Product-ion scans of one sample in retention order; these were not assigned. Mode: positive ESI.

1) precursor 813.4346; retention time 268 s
813.4301   100, 312.1910   58, 211.1438   53, 217.1181   50, 183.1488   35, 439.2908   29, 318.1649   29, 326.2067   20, 229.1545   17, 294.1814   14, 70.0643   14, 313.1934   11, 376.2213   9, 528.3015   9, 187.0707   8, 215.1398   7, 199.1077   7, 212.1468   7, 218.1215   6, 383.1921   6, 72.0805   6, 286.1412   6, 440.2904   5, 268.1655   5, 300.1539   5, 319.1687   5, 184.1524   4, 197.1274   4, 86.0954   4, 597.3231   4, 459.2570   4, 241.1180   3, 284.1247   3, 529.3047   3, 245.1278   3, 159.0755   3

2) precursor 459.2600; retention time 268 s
459.2579   100, 263.1380   75, 360.1900   58, 70.0643   53, 197.1274   52, 169.1329   22, 98.0593   13, 361.1930   12, 264.1413   11, 126.0543   9, 72.0799   8, 198.1306   6, 71.0676   3

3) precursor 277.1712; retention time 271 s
86.0955   100, 70.0643   74, 212.1023   22, 229.1533   18, 125.0704   13, 167.0816   12, 183.1479   9, 195.0769   7, 211.1438   7, 87.0540   6, 254.1658   6, 87.0992   4

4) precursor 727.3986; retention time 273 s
284.1230   100, 727.3931   69, 514.2851   24, 155.0809   22, 186.1235   21, 397.2065   18, 369.2117   17, 244.1640   17, 70.0640   16, 285.1260   14, 256.1282   11, 217.1327   7, 515.2877   7, 231.1694   7, 214.1179   6, 300.1545   6, 215.1380   5, 86.0956   5, 127.0858   4, 243.1329   4

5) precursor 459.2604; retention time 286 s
459.2566   100, 263.1372   85, 70.0639   79, 360.1893   63, 197.1271   62, 169.1323   26, 98.0590   16, 264.1407   13, 361.1923   13, 126.0539   11, 72.0795   9, 198.1306   7, 71.0672   4

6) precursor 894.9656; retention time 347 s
894.9631   100, 790.4128   11, 892.4619   7, 326.2079   6, 892.5264   5, 383.2291   5, 791.4156   5, 484.2766   4, 891.4595   4, 872.4491   3, 891.5270   3, 872.9500   3, 567.3298   3, 566.3297   3, 327.2104   2, 485.2790   2, 453.2457   2, 365.2186   2, 594.3246   2, 466.2411   2, 873.4508   1, 229.1551   1, 337.2254   1, 885.9599   1, 454.2422   1, 579.3259   1, 384.2329   1, 792.4166   1, 408.1927   1, 538.3365   1, 261.1241   1, 568.3282   1, 886.4533   1, 873.9528   1, 885.4562   1, 772.4034   1

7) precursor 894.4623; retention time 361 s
894.4617   100, 872.4496   4, 872.9506   4, 873.4515   2, 466.2396   2, 885.9572   1, 579.3240   1, 885.4570   1, 886.4554   1, 873.9528   1, 790.4127   1, 678.3932   1

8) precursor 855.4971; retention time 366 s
360.1909   100, 855.4923   98, 298.1752   48, 397.2434   46, 263.1385   44, 361.1949   22, 197.1286   17, 296.1968   14, 369.2488   11, 398.2467   11, 496.3112   10, 199.1076   9, 169.1331   8, 70.0642   7, 72.0798   6, 264.1416   6, 299.1794   6, 280.1656   6, 171.1122   5, 379.2328   5, 395.2642   5, 468.3173   4

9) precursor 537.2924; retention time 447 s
537.2909   100, 182.1188   12, 116.0703   10, 70.0640   10, 235.0825   9, 167.1430   9, 535.2762   8, 229.1557   8, 152.0927   8, 134.0810   8, 369.1408   7, 352.1136   7, 283.1292   6, 326.2093   6, 326.1353   6, 122.0598   5, 176.0340   5

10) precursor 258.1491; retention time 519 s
258.1496   100, 159.0675   20, 184.0760   18, 158.0610   17, 198.0929   12, 175.0637   9, 212.1070   7, 172.0763   7, 160.0736   5, 162.0554   5

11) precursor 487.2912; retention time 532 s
487.2900   100, 362.2436   23, 167.1422   19, 235.1191   9, 70.0643   8, 363.2455   5, 97.0999   5, 107.0482   5, 83.0849   5

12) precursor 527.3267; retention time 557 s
256.1693   100, 272.1642   60, 257.1726   17, 273.1676   9

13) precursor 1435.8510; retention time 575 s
718.4290   100, 719.4321   43, 642.4139   40, 379.2630   28, 423.2524   21, 643.4177   16, 686.4031   15, 1435.8496   14, 272.1649   13, 361.2526   11, 95.0849   11, 290.1749   11, 283.1693   10, 405.2415   10, 720.4357   10, 246.1498   9, 396.2885   9, 285.1844   7, 624.4041   7, 380.2662   6, 687.4072   6, 424.2559   6, 229.1219   5, 387.2325   5, 265.1595   5, 271.1696   5, 267.1745   4

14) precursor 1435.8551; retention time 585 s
718.4299   100, 719.4329   41, 423.2534   38, 1435.8523   26, 405.2425   21, 272.1643   20, 290.1750   16, 379.2635   14, 686.4047   14, 356.2220   14, 95.0853   13, 387.2320   12, 424.2563   10, 642.4148   10, 246.1496   10, 720.4354   9, 283.1689   8, 265.1593   7, 311.1642   7, 329.1753   6, 687.4076   6, 361.2522   6, 377.2477   6, 293.1546   6, 273.1668   6, 406.2467   6, 247.1492   5, 245.1530   5, 229.1222   5, 291.1773   5, 455.2792   4, 147.0805   4

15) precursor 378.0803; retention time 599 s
378.0793   100, 272.0534   100, 317.0510   33, 300.0479   23, 360.0698   21, 273.0562   18, 261.0610   10, 318.0541   6, 301.0518   6, 361.0736   5

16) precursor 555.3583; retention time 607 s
270.1854   100, 286.1802   76, 271.1888   18, 287.1837   13

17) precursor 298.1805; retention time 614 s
298.1807   100, 158.0599   21, 130.0652   17, 176.0705   13, 167.1429   11, 184.0759   10, 213.0792   10, 198.0910   9, 296.2231   9, 186.0901   8, 172.0759   8, 173.0823   7, 282.1867   5, 214.0857   5

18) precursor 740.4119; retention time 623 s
448.2460   100, 740.4116   97, 664.3961   62, 449.2490   24, 665.3999   24, 406.2361   8, 312.1935   7, 666.4026   6, 176.1044   4

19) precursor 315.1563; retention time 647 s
315.1572   100, 282.1860   10, 184.0751   6

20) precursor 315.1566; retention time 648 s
315.1570   100, 282.1856   14, 184.0757   5, 272.1645   4

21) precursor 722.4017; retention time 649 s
646.3888   100, 647.3916   55, 722.4029   54, 648.4005   26, 510.3350   10, 432.2517   5

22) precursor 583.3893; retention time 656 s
284.2016   100, 300.1965   58, 285.2049   19, 301.2000   11

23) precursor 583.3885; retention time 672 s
284.2013   100, 300.1962   57, 285.2046   19, 301.1996   10

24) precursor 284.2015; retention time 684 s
284.2021   100, 173.0844   45, 184.0758   14, 174.0880   13, 186.0914   12, 198.0915   11, 144.0808   10, 172.0758   5, 200.1068   5, 187.0981   5, 212.1072   4, 199.0976   4, 145.0871   3, 185.0805   2, 130.0651   2

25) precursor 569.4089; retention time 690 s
284.2010   100, 286.2166   77, 285.2044   22, 287.2203   11

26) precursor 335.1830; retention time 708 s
335.1829   100, 318.0590   17, 319.0647   12, 119.0853   7, 91.0547   6, 147.0806   5

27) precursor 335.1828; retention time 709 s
335.1826   100, 318.0584   18, 319.0649   18, 91.0537   5, 195.0278   4

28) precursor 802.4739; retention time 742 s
802.4711   100, 655.4034   9, 656.4064   6, 353.3065   5, 382.1753   4, 120.0442   3

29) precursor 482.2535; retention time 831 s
482.2524   100, 162.0917   17, 292.1915   17, 276.1963   11, 146.0609   8, 300.0854   8, 160.0751   5, 228.0651   4

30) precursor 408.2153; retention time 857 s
408.2144   100, 390.2043   13, 362.2115   5

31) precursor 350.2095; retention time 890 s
350.2085   100, 131.0013   3

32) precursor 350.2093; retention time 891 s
350.2092   100, 131.0019   2, 313.2711   1

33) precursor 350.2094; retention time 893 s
350.2088   100, 131.0008   2

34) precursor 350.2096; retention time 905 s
350.2092   100

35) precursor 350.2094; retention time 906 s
350.2095   100

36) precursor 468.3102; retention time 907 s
300.1969   100, 468.3114   46, 301.1996   18, 173.0836   12, 186.0917   6, 172.0763   6, 174.0908   5, 200.0719   4, 228.1030   4

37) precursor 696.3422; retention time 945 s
637.3039   100, 581.2421   42, 638.3082   33, 393.0867   30, 525.1800   24, 659.2860   23, 337.0241   20, 582.2461   12, 147.1166   8, 639.3117   6, 526.1837   5, 394.0893   5, 469.1183   5, 660.2922   4, 239.0486   4

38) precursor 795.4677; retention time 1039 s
300.1975   100, 795.4709   23, 301.2009   19

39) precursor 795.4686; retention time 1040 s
300.1972   100, 795.4689   23, 301.1996   20

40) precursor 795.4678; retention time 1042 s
300.1968   100, 795.4711   22, 301.1999   20

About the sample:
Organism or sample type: Burkholderia thailandensis
Mass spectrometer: impact II
Sample: material: bacterial culture extract
Accession: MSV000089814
